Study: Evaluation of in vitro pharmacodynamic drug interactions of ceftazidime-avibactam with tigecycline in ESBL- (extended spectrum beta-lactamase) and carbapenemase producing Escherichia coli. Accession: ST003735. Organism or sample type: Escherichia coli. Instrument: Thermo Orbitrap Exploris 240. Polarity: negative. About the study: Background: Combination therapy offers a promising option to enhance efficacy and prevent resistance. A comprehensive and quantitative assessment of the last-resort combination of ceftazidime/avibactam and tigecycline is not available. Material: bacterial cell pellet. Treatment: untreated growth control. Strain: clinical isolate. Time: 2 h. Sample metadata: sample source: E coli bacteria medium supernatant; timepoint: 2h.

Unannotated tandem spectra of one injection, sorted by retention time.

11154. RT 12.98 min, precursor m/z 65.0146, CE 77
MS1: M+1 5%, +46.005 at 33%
high (over 50%)	65.015
low (up to 10%)	58.091

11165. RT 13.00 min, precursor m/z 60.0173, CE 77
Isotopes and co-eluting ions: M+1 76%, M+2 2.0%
high (over 50%)	60.017

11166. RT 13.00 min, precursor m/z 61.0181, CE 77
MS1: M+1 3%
high (over 50%)	61.018

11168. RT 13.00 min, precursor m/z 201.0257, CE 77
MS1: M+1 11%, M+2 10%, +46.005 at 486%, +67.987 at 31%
high (over 50%)	59.014
mid (10 to 50%)	157.036
low (up to 10%)	52.882 77.644 113.878 158.736

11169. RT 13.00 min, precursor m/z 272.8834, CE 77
high (over 50%)	116.929
mid (10 to 50%)	99.926
low (up to 10%)	154.949 272.884

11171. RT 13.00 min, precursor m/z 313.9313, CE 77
high (over 50%)	61.989
mid (10 to 50%)	61.630 293.366

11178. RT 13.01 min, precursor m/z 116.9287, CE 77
high (over 50%)	116.929
mid (10 to 50%)	73.030 99.926
low (up to 10%)	59.014 99.009

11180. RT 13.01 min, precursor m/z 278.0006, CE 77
high (over 50%)	50.900 57.966 61.988 110.376 258.577

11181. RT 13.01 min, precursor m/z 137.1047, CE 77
high (over 50%)	137.105
mid (10 to 50%)	52.984 58.943 94.981 99.926

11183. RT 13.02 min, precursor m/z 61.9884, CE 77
high (over 50%)	61.988
low (up to 10%)	45.994

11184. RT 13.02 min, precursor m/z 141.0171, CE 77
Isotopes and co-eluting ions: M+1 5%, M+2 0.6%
high (over 50%)	59.014

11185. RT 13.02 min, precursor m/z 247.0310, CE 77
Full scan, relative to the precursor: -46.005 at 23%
high (over 50%)	77.011 124.020
mid (10 to 50%)	64.952 90.032
low (up to 10%)	74.995 155.993
